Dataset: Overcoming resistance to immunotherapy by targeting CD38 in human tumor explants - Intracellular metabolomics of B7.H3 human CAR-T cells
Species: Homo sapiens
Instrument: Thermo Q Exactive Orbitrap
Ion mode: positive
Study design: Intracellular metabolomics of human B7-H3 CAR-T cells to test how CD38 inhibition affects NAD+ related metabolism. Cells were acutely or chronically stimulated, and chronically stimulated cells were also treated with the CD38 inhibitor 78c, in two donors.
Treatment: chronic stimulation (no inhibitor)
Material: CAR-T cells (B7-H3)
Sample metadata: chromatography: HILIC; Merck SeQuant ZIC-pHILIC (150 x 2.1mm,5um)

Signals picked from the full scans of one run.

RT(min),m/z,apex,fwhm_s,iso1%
7.08,240.098,3.3e5,10,-
7.08,165.066,3.3e5,21,-
7.08,114.055,3.2e5,14,-
7.08,237.098,3.2e5,12,-
7.08,144.066,3.1e5,17,-
7.08,270.109,3.0e5,102,-
7.08,229.118,3.0e5,16,-
7.08,368.109,2.7e5,12,-
7.08,295.054,2.7e5,6,-
7.08,314.098,2.7e5,7,-
7.08,385.136,2.6e5,10,-
7.08,140.034,2.4e5,8,-
7.10,238.082,1.1e6,12,-
7.10,248.077,6.0e5,13,-
7.10,274.080,6.0e5,6,-
7.10,126.055,5.9e5,8,-
7.10,241.082,5.3e5,8,-
7.10,201.051,5.3e5,8,-
7.10,194.093,5.0e5,19,-
7.10,151.087,4.9e5,9,-
7.10,341.098,4.7e5,9,-
7.10,233.066,4.6e5,12,-
7.10,197.056,4.6e5,12,-
7.10,213.033,4.2e5,7,-
7.10,186.124,4.2e5,15,-
7.10,375.103,4.1e5,8,-
7.10,328.078,4.0e5,7,-
7.10,262.092,3.9e5,99,-
7.10,401.072,3.7e5,6,-
7.10,357.093,3.5e5,8,-
7.10,279.059,3.4e5,9,-
7.10,355.125,3.3e5,13,-
7.10,174.040,3.2e5,30,-
7.10,258.061,3.1e5,9,-
7.10,278.087,3.1e5,15,-
7.10,193.009,3.1e5,9,-
7.10,231.061,3.0e5,7,-
7.10,293.098,2.8e5,9,-
7.10,333.093,2.8e5,6,-
7.10,310.067,2.7e5,5,-
